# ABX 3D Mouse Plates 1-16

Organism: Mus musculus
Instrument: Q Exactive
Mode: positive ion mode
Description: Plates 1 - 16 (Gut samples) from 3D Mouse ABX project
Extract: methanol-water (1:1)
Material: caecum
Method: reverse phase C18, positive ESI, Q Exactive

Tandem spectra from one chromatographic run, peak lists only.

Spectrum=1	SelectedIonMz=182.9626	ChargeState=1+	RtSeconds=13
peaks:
84.081: 5%,
86.097: 5%,
105.004: 3%,
116.989: 9%,
125.000: 3%,
134.999: 100%,
136.000: 12%,
144.984: 8%,
153.010: 52%,
154.010: 6%,
162.994: 100%,
163.995: 13%,
172.978: 15%,
173.077: 3%
END

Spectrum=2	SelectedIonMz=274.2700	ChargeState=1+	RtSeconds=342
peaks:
69.070: 55%,
70.066: 85%,
81.070: 59%,
86.097: 54%,
88.076: 96%,
104.107: 61%,
106.087: 62%,
133.100: 51%,
146.128: 55%,
167.107: 52%,
184.075: 100%,
251.095: 59%,
256.004: 56%,
256.263: 60%
END

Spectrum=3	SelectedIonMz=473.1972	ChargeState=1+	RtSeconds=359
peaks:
136.932: 6%,
154.942: 12%,
172.953: 36%,
210.967: 10%,
228.978: 10%,
317.269: 7%,
319.197: 23%,
337.206: 26%,
455.188: 34%,
473.198: 100%
END

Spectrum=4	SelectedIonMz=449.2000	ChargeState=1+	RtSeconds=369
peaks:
136.931: 13%,
154.942: 42%,
172.953: 84%,
190.963: 22%,
192.958: 5%,
210.968: 42%,
212.984: 2%,
228.979: 46%,
246.989: 9%,
313.205: 3%,
393.173: 9%,
411.187: 2%,
431.190: 7%,
449.199: 100%
END

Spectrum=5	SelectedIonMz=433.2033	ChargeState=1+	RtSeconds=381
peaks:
136.931: 13%,
154.942: 41%,
172.953: 94%,
190.963: 27%,
192.958: 8%,
198.968: 4%,
210.968: 15%,
211.976: 4%,
212.984: 5%,
228.979: 8%,
230.995: 3%,
377.177: 2%,
415.192: 15%,
433.204: 100%
END

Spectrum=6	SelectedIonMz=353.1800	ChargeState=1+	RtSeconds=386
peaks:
72.937: 3%,
81.070: 4%,
104.107: 3%,
237.057: 4%,
255.068: 3%,
256.003: 12%,
285.130: 2%,
330.039: 8%,
331.136: 9%,
333.151: 39%,
334.164: 3%,
335.167: 73%,
336.170: 4%,
353.178: 100%
END

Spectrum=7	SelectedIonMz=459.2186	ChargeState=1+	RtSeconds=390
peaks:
136.931: 14%,
146.982: 3%,
154.942: 42%,
172.953: 97%,
190.963: 30%,
198.968: 4%,
210.968: 13%,
212.984: 6%,
228.979: 8%,
403.192: 3%,
417.237: 5%,
441.208: 37%,
442.209: 3%,
459.218: 100%
END

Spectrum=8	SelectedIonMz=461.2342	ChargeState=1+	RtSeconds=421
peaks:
136.931: 15%,
154.942: 40%,
172.953: 92%,
190.963: 30%,
192.958: 8%,
198.969: 3%,
210.968: 17%,
211.976: 2%,
212.983: 7%,
228.979: 10%,
443.224: 20%,
461.235: 100%
END

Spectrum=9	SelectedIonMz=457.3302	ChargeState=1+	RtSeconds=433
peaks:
66.066: 3%,
104.107: 3%,
115.037: 14%,
169.026: 4%,
304.213: 4%,
321.277: 26%,
457.329: 100%
END

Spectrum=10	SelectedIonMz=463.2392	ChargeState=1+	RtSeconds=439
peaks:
56.004: 2%,
73.966: 2%,
186.969: 10%,
200.958: 2%,
204.979: 3%,
259.001: 2%,
343.196: 100%,
344.199: 15%,
361.207: 5%,
417.236: 3%
END

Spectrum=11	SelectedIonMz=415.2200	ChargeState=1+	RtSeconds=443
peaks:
81.070: 8%,
89.060: 15%,
95.086: 7%,
123.044: 9%,
125.037: 7%,
135.118: 9%,
176.993: 18%,
268.965: 8%,
415.223: 100%
END

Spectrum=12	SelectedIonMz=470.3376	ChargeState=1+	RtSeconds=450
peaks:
98.984: 1%,
155.011: 7%,
213.089: 4%,
321.277: 58%,
321.315: 2%,
322.282: 3%,
470.338: 100%
END

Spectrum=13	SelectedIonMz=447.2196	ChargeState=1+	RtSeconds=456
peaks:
86.097: 9%,
98.984: 30%,
127.110: 7%,
134.982: 12%,
155.011: 80%,
168.958: 26%,
172.953: 12%,
183.042: 95%,
184.074: 100%,
186.968: 99%,
204.979: 31%,
328.249: 7%,
433.204: 13%,
447.214: 10%
END

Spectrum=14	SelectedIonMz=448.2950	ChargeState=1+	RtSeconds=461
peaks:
98.985: 28%,
155.011: 100%,
168.958: 7%,
183.042: 77%,
184.047: 7%,
184.074: 53%,
186.968: 56%,
204.979: 19%,
299.236: 24%,
329.305: 6%,
330.835: 6%,
334.986: 5%,
377.909: 6%,
448.296: 31%
END

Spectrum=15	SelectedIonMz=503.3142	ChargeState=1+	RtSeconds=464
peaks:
57.034: 3%,
69.070: 3%,
81.070: 5%,
82.066: 3%,
83.086: 3%,
95.086: 4%,
97.102: 3%,
98.985: 13%,
137.000: 18%,
155.011: 20%,
264.269: 100%,
265.273: 26%,
367.321: 4%,
503.316: 4%
END

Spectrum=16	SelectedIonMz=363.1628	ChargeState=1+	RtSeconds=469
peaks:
132.996: 45%,
142.980: 51%,
156.996: 48%,
159.012: 57%,
171.011: 55%,
176.986: 69%,
187.007: 64%,
191.001: 96%,
205.017: 53%,
213.022: 61%,
225.023: 55%,
227.039: 46%,
231.033: 100%,
363.164: 90%
END

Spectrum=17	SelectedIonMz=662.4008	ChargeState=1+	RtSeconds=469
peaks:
55.935: 12%,
59.050: 6%,
90.948: 10%,
139.992: 8%,
165.972: 31%,
183.982: 9%,
228.060: 7%,
239.037: 9%,
304.200: 6%,
310.139: 7%,
356.145: 8%,
358.160: 34%,
359.168: 100%,
360.173: 7%
END

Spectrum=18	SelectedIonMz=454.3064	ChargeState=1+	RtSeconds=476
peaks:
62.982: 13%,
156.964: 11%,
158.034: 6%,
165.092: 7%,
313.274: 5%,
319.262: 13%,
386.775: 4%,
421.210: 12%,
454.305: 100%
END

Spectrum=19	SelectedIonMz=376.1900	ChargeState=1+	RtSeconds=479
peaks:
51.980: 3%,
55.935: 3%,
72.937: 3%,
123.044: 21%,
165.972: 5%,
241.930: 3%,
278.094: 3%,
281.099: 4%,
331.135: 7%,
333.153: 21%,
334.160: 24%,
335.167: 100%,
336.171: 7%,
353.178: 31%
END

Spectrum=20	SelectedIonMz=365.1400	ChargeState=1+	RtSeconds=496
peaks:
69.078: 7%,
81.070: 8%,
93.070: 8%,
126.055: 12%,
138.055: 16%,
144.066: 11%,
168.066: 8%,
176.985: 11%,
186.076: 16%,
191.002: 10%,
204.087: 7%,
264.091: 8%,
278.322: 8%,
365.136: 100%
END

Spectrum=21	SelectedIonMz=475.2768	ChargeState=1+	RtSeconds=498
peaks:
57.070: 12%,
134.982: 51%,
139.984: 5%,
144.024: 6%,
251.048: 52%,
307.110: 31%,
341.307: 35%,
363.173: 51%,
445.401: 6%,
475.282: 100%
END

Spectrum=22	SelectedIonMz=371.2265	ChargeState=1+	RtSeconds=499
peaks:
62.011: 6%,
122.071: 7%,
137.941: 7%,
184.074: 36%,
190.818: 7%,
223.855: 6%,
264.270: 14%,
371.226: 100%
END

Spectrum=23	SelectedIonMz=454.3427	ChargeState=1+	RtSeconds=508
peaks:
172.050: 16%,
213.089: 4%,
305.282: 10%,
313.274: 1%,
454.343: 100%
END

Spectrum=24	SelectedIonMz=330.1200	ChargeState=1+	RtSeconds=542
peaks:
72.938: 16%,
90.948: 10%,
166.979: 56%,
168.959: 13%,
182.974: 14%,
184.990: 11%,
194.974: 100%,
198.969: 11%,
200.985: 12%,
212.985: 42%,
217.991: 44%,
287.073: 17%,
307.099: 12%,
330.117: 7%
END

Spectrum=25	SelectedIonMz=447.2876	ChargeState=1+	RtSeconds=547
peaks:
86.097: 7%,
133.081: 7%,
184.074: 51%,
187.037: 100%,
387.439: 9%,
447.289: 34%
END

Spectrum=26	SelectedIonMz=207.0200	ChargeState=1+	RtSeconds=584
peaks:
71.981: 2%,
115.964: 100%,
116.973: 3%,
133.975: 37%,
148.087: 3%,
156.991: 3%,
165.113: 3%,
165.992: 11%,
166.098: 2%,
184.002: 11%
END

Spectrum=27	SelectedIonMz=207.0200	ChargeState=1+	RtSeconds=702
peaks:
115.964: 100%,
116.972: 3%,
124.087: 4%,
133.975: 39%,
156.992: 3%,
165.114: 4%,
165.991: 4%,
166.098: 3%,
184.002: 11%
END

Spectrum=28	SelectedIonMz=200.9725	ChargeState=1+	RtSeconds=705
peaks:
94.007: 100%
END

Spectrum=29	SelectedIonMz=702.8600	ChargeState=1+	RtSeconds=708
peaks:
86.097: 9%,
90.977: 24%,
125.000: 4%,
138.055: 2%,
158.964: 29%,
184.074: 100%,
186.076: 5%,
204.087: 5%,
226.952: 58%,
362.926: 7%
END
